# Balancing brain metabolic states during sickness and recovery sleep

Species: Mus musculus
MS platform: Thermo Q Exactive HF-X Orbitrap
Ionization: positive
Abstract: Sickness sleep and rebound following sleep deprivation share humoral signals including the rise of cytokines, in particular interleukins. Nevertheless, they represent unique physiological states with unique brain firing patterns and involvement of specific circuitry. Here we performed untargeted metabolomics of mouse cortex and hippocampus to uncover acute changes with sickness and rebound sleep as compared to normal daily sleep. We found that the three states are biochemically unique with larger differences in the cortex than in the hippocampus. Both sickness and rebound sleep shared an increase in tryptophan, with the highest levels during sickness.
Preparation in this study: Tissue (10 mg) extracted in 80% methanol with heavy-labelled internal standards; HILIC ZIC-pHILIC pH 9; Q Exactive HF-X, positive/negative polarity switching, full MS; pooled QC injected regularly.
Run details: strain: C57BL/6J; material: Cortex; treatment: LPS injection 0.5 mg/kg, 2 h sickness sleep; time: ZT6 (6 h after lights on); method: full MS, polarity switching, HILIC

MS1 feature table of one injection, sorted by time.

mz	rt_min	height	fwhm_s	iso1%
128.0703	9.16	2.1e6	9	-
446.1853	9.16	1.3e6	8	-
148.0658	9.16	1.3e6	9	-
214.0987	9.16	7.2e5	12	-
104.3796	9.16	6.4e5	7	-
89.0594	9.16	3.4e5	11	-
105.0674	9.18	3.1e6	10	-
315.1573	9.18	2.9e6	10	-
68.0493	9.18	1.9e6	10	-
207.1333	9.18	1.2e6	6	-
251.1230	9.18	7.8e5	7	-
256.0920	9.18	5.6e5	6	-
768.1199	9.20	8.9e5	9	-
184.0678	9.22	5.6e6	6	-
427.1049	9.22	9.8e5	8	-
184.0579	9.22	8.5e5	12	-
103.7623	9.22	6.3e5	7	-
184.8012	9.22	6.0e5	13	-
90.0547	9.24	3.8e6	10	-
86.0962	9.24	2.7e6	11	-
206.0548	9.24	1.8e6	9	-
183.3490	9.24	5.9e5	7	-
222.0286	9.24	5.6e5	7	-
491.1554	9.24	4.4e5	9	-
389.1198	9.24	3.9e5	4	-
388.1263	9.24	2.9e5	7	-
104.0619	9.26	3.2e6	9	-
326.0210	9.26	2.9e6	8	-
176.0734	9.26	2.1e6	4	-
395.1599	9.26	1.1e6	7	-
245.1125	9.26	8.2e5	9	-
123.1165	9.26	6.7e5	18	-
195.1223	9.26	4.4e5	20	-
165.1131	9.26	4.3e5	6	-
124.9996	9.28	3.8e6	12	-
279.1177	9.28	3.8e6	7	-
134.0400	9.28	1.5e6	3	-
104.1066	9.28	7.8e5	9	-
421.1102	9.28	4.2e5	6	-
240.1418	9.28	4.0e5	8	-
345.0705	9.28	4.0e5	9	-
176.0495	9.29	4.3e6	11	-
176.0482	9.29	2.6e6	9	-
399.1280	9.29	1.8e6	8	-
116.0703	9.29	1.3e6	9	-
423.0733	9.29	1.3e6	7	-
516.4243	9.29	1.1e6	49	-
156.0416	9.29	8.8e5	10	-
323.1074	9.29	7.2e5	9	-
184.0774	9.31	5.8e6	11	-
184.0683	9.31	5.7e6	14	-
176.0351	9.31	5.3e6	11	-
138.0579	9.31	1.6e6	11	-
455.0632	9.31	1.4e6	7	-
184.0543	9.31	1.4e6	14	-
98.0598	9.31	1.0e6	9	-
159.0415	9.31	8.1e5	3	-
242.0588	9.31	6.5e5	10	-
99.0074	9.31	6.3e5	8	-
158.1375	9.31	3.8e5	10	-
144.0652	9.33	5.1e6	9	-
70.0286	9.33	4.0e6	6	-
345.1046	9.33	6.1e5	9	-
111.0550	9.33	5.7e5	12	-
646.1730	9.33	5.4e5	6	-
391.2832	9.33	4.0e5	19	-
98.0234	9.35	4.8e6	10	-
431.1177	9.35	4.6e6	7	13
251.0866	9.35	4.4e6	9	-
351.1022	9.35	3.0e6	9	-
198.0520	9.35	2.4e6	9	-
439.1035	9.35	1.4e6	6	-
184.0813	9.35	1.3e6	12	-
193.0815	9.35	1.2e6	11	-
453.0995	9.35	9.5e5	6	-
314.1022	9.35	8.2e5	7	-
175.0710	9.35	7.8e5	11	-
184.0851	9.35	7.7e5	16	-
327.2519	9.35	5.6e5	46	-
151.0961	9.35	3.9e5	17	-
110.0567	9.37	5.7e6	9	-
177.0522	9.37	3.0e6	11	-
238.0444	9.37	2.8e6	10	-
83.0602	9.37	2.4e6	10	-
320.0358	9.37	9.7e5	8	-
79.0428	9.37	9.2e5	9	-
175.3775	9.37	6.3e5	8	-
405.0191	9.37	6.1e5	8	-
120.0653	9.37	6.0e5	40	-
265.1762	9.37	5.0e5	7	-
119.0853	9.37	4.7e5	13	-
151.1115	9.37	4.4e5	92	-
90.0911	9.37	3.8e5	12	-
373.0842	9.39	1.5e6	11	-
135.0415	9.39	1.3e6	11	-
176.0424	9.39	1.1e6	9	-
181.1079	9.39	9.5e5	8	-
285.1041	9.39	8.2e5	8	-
157.0605	9.39	7.5e5	10	-
176.7361	9.39	6.7e5	10	-
212.0880	9.39	5.4e5	8	-
365.0115	9.39	4.9e5	10	-
134.4969	9.39	3.8e5	6	-
140.0339	9.39	3.4e5	8	-
171.1124	9.41	5.3e6	68	13
118.0608	9.41	3.5e6	3	-
214.0106	9.41	2.3e6	11	-
210.0868	9.41	1.7e6	8	-
275.0517	9.41	1.5e6	10	-
228.1104	9.41	7.8e5	8	-
92.0462	9.41	6.4e5	9	-
544.4555	9.41	5.7e5	40	-
310.0078	9.41	5.5e5	12	-
106.0587	9.41	5.4e5	6	-
106.0520	9.41	5.1e5	7	-
149.1169	9.41	4.6e5	90	-
324.9965	9.41	4.0e5	6	-
91.0491	9.41	3.0e5	8	-
176.0349	9.42	3.0e6	4	18
252.1068	9.42	8.3e5	7	-
309.1281	9.42	8.3e5	8	-
323.0010	9.42	6.9e5	10	-
194.1172	9.42	5.9e5	114	-
148.0965	9.42	4.6e5	53	-
212.0215	9.42	4.2e5	4	-
184.0947	9.44	1.3e6	9	-
168.0434	9.44	6.6e5	8	-
150.0758	9.44	5.0e5	7	-
219.0970	9.44	3.6e5	6	-
180.1591	9.44	3.6e5	100	-
325.1055	9.46	8.4e5	8	-
252.0721	9.46	5.5e5	8	-
340.0269	9.46	4.2e5	27	-
559.0932	9.46	4.0e5	9	-
365.1045	9.46	3.0e5	8	-
194.0841	9.48	5.5e6	40	-
384.1138	9.48	4.6e6	7	18
159.0760	9.48	2.5e6	3	-
306.0575	9.48	1.5e6	7	11
234.0764	9.48	6.1e5	28	-
330.0718	9.48	5.8e5	11	-
241.1540	9.48	4.7e5	62	-
249.1843	9.48	3.5e5	11	-
395.1600	9.48	3.1e5	17	-
249.0628	9.50	1.5e6	11	-
164.0914	9.50	1.2e6	8	-
195.0025	9.50	1.0e6	7	-
335.0628	9.50	6.7e5	7	-
355.2832	9.50	4.9e5	54	-
278.0627	9.50	3.4e5	6	-
430.0857	9.50	3.4e5	11	-
168.0686	9.50	2.7e5	71	-
98.9839	9.52	5.0e6	16	-
458.0794	9.52	1.2e6	6	15
302.0627	9.52	6.9e5	8	-
190.0471	9.52	6.1e5	8	-
212.0692	9.52	5.6e5	31	-
284.0521	9.52	5.3e5	18	-
482.1967	9.52	4.2e5	8	-
193.1331	9.52	3.6e5	36	-
97.0282	9.54	2.5e6	3	-
231.0970	9.54	2.2e6	10	11
140.0104	9.54	9.9e5	15	-
271.1028	9.54	6.7e5	16	-
562.0929	9.54	5.8e5	8	-
250.9976	9.54	5.1e5	8	-
113.0707	9.56	1.3e6	8	-
497.0553	9.56	7.6e5	7	-
511.0951	9.56	3.9e5	9	-
277.1153	9.56	3.5e5	10	-
508.1076	9.56	3.2e5	7	-
245.0603	9.57	4.8e6	8	4
205.0814	9.57	2.2e6	8	8
190.1070	9.57	1.4e6	100	-
347.0240	9.57	1.4e6	9	-
378.0700	9.57	7.6e5	8	-
106.0860	9.57	7.4e5	16	-
212.0994	9.57	6.9e5	36	-
360.1488	9.57	5.1e5	17	-
114.0547	9.57	4.7e5	16	-
240.1417	9.57	3.9e5	36	-
403.0192	9.57	3.9e5	9	-
177.0998	9.57	3.8e5	4	-
69.0283	9.57	3.5e5	9	-
813.1475	9.57	3.5e5	6	-
69.0289	9.57	2.9e5	9	-
97.0282	9.59	3.2e6	7	-
84.0442	9.59	2.6e6	7	-
649.0771	9.59	1.9e6	7	26
184.0685	9.59	1.2e6	17	-
342.0687	9.59	1.1e6	8	-
130.1588	9.59	1.0e6	75	-
112.0503	9.59	9.2e5	9	-
212.0886	9.59	8.2e5	24	-
245.5620	9.59	7.0e5	9	25
671.0588	9.59	5.7e5	8	-
264.0388	9.59	5.1e5	7	-
501.0053	9.59	4.7e5	8	-
263.0866	9.59	4.3e5	9	-
259.0918	9.59	3.2e5	10	-
